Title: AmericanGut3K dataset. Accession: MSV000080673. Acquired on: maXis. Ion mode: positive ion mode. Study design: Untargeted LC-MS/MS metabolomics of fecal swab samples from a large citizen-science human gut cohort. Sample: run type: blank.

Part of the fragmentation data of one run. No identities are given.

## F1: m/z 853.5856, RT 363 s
mz;intensity
173.0012;4
285.0285;5
332.7360;3
505.0019;3
505.0620;3
505.3395;3
507.1537;3
657.0651;5
678.4319;3
754.9348;3
836.6002;3
838.3390;3
851.6193;3
853.5908;100

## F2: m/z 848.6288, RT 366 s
mz;intensity
117.0921;60
124.0490;14
175.1334;56
305.8274;13
314.2822;11
369.1987;15
485.2385;11
537.0937;15
561.3849;13
661.0239;14
718.0944;15
756.9926;16
845.0092;18
848.6222;100

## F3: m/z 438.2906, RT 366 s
mz;intensity
123.1125;8
183.1137;7
186.1256;10
215.1467;9
226.9467;6
231.2098;8
269.0341;6
314.1592;7
317.2044;8
333.8770;7
383.2437;8
387.1922;6
419.2471;6
438.2893;100

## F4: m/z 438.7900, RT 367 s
mz;intensity
87.0419;46
94.0818;34
97.0963;42
104.9913;39
153.1305;46
179.1087;58
239.1540;37
248.2197;42
277.2861;39
381.2336;47
418.9863;34
421.0829;39
437.1526;73
437.1956;100

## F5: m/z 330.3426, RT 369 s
mz;intensity
79.0099;61
83.0833;97
88.0370;61
88.0720;100
112.0847;67
113.0972;91
149.0094;61
176.9875;64
207.1192;76
244.2055;64
263.1482;73
271.1104;88
275.1174;79
311.2867;82

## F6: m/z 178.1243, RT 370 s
mz;intensity
119.0491;21
121.0666;7
167.9224;4
178.1237;100

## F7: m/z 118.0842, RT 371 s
mz;intensity
77.0107;4
77.8714;6
118.0875;100

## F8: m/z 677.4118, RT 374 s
mz;intensity
87.0426;5
120.0811;5
184.0649;6
230.1096;6
304.1041;5
311.9278;6
337.2341;6
530.8267;6
623.0679;6
631.4077;10
631.5855;5
658.4937;8
674.4655;5
677.4106;100

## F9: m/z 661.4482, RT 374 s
mz;intensity
170.8875;3
243.0179;5
302.1507;3
305.2243;3
336.0181;4
358.1790;3
428.2097;6
550.6589;3
562.9969;4
612.0421;3
619.2715;3
621.0809;6
658.4810;6
661.4473;100

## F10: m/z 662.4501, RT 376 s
mz;intensity
198.0587;8
205.0636;9
463.2167;13
463.2603;9
469.8489;9
513.7248;10
540.6401;9
545.0547;8
573.2407;8
619.3590;17
619.4121;15
620.4195;10
659.4182;8
662.4536;100

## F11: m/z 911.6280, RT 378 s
mz;intensity
150.0184;5
161.1372;5
314.2738;4
315.1342;3
325.9027;4
396.2559;4
470.8932;7
515.0720;6
554.3219;5
561.1269;3
603.8575;3
866.9510;5
907.6641;6
911.6330;100

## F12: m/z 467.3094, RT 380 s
mz;intensity
117.0941;11
175.1309;7
186.1221;8
245.0784;7
266.9838;7
292.0255;6
297.2030;5
332.8100;6
445.0150;8
467.3068;100

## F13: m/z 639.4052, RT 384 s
mz;intensity
99.0789;8
163.0579;10
164.9810;8
217.1171;7
267.0924;8
270.9933;12
391.1309;7
433.1057;8
500.9283;7
517.1204;8
607.9277;7
624.7416;8
637.1646;13
639.4068;100

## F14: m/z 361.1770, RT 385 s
mz;intensity
88.0756;8
97.1020;6
138.1372;7
145.0344;10
161.0470;8
251.2381;5
299.7924;6
327.2738;14
359.2692;10
361.1785;100

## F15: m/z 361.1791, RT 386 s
mz;intensity
85.0997;7
90.9777;8
133.0312;11
135.1223;6
148.0482;8
164.0782;7
244.0231;6
299.8653;12
308.7583;10
316.8754;8
319.1648;6
341.2151;6
359.2205;7
361.1796;100

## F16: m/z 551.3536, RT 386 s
mz;intensity
77.0617;6
119.0487;7
128.0265;9
136.9387;8
163.1483;7
171.0635;7
175.0850;8
181.9679;6
200.1216;7
242.2857;7
251.0553;8
351.2567;7
533.3123;8
551.3506;100

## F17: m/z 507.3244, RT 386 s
mz;intensity
126.0674;7
133.0985;6
151.0526;6
158.9644;5
184.0147;6
186.9134;4
216.0996;6
369.3481;4
421.2310;6
449.1530;5
480.2047;5
490.2045;4
505.3059;5
507.3263;100

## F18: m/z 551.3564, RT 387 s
mz;intensity
156.0767;8
184.0755;7
223.0524;8
243.1219;10
247.9408;8
296.2094;6
403.2943;12
465.2258;7
469.0010;7
503.0076;7
513.1058;7
532.9754;9
549.3766;11
551.3587;100

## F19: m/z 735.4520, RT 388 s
mz;intensity
142.9787;8
168.0752;8
184.0728;9
195.0635;8
279.2427;9
375.2318;11
376.2504;8
426.2250;7
531.2604;9
573.3570;10
643.9847;13
690.4496;15
691.4507;13
735.4521;100

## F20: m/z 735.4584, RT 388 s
mz;intensity
160.1080;5
242.2926;8
345.2382;5
367.1315;5
414.7982;4
497.2723;5
509.2855;4
589.3608;7
631.4226;6
633.4206;4
689.4521;15
690.4398;8
732.5173;5
735.4538;100

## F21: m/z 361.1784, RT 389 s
mz;intensity
95.0880;7
127.0741;5
133.0334;13
135.0451;5
159.0488;4
163.0530;5
165.0514;4
239.2416;4
265.2554;4
308.8987;4
315.0298;7
359.2043;4
359.2676;5
361.1783;100

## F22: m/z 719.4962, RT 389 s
mz;intensity
144.0829;6
157.1185;5
160.9106;6
209.0869;5
217.0473;5
307.1557;5
385.2583;5
392.3127;6
422.3306;4
461.1625;8
585.3920;4
661.4474;6
680.0260;9
719.4930;100

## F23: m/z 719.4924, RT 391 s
mz;intensity
86.0953;3
101.0700;5
121.0341;6
259.1688;4
399.2951;4
445.3124;4
517.5205;9
572.9836;4
630.8353;5
635.2936;4
677.0167;4
716.4011;5
717.1711;5
719.4910;100

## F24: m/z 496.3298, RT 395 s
mz;intensity
81.0296;9
164.9270;9
171.0158;9
186.1245;10
221.1900;11
281.9796;9
293.1614;13
343.1413;9
349.0710;11
388.1833;11
420.8852;9
436.7336;13
494.5428;9
496.3305;100

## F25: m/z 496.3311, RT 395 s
mz;intensity
87.0459;10
119.0803;11
133.0590;9
133.0833;8
175.1306;14
233.1531;9
273.1590;9
321.0468;12
327.2786;9
399.2390;8
411.3673;16
422.2618;11
486.8167;8
496.3334;100

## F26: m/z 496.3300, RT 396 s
mz;intensity
81.0259;7
82.0358;7
90.0541;7
167.1169;7
186.1281;10
228.2050;7
297.1539;6
302.7255;8
327.1942;9
381.2887;7
435.3144;7
476.4143;7
490.8254;8
496.3336;100

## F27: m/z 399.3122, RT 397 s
mz;intensity
145.0445;9
174.0270;10
187.1492;11
233.0753;6
283.2659;8
315.7090;10
338.0190;6
377.9737;9
379.2666;10
380.3279;8
383.2638;13
397.2585;7
397.2882;13
399.3080;100

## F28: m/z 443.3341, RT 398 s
mz;intensity
158.9736;6
163.1230;7
230.0701;5
241.9789;5
259.9016;5
313.2340;5
317.2070;4
336.3209;4
348.7855;4
353.2016;4
385.0485;6
391.3376;6
430.8696;4
443.3350;100

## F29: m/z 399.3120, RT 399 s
mz;intensity
147.1194;8
153.9661;7
167.0639;9
186.9161;6
215.0288;8
242.1283;5
245.1296;11
299.1042;6
316.9450;5
374.0355;6
397.2873;4
399.3092;100

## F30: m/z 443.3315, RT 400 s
mz;intensity
159.0148;5
225.7368;3
263.1696;3
281.1485;6
328.2670;3
381.2314;3
399.2327;3
416.9932;3
429.8090;5
441.3228;7
443.3360;100
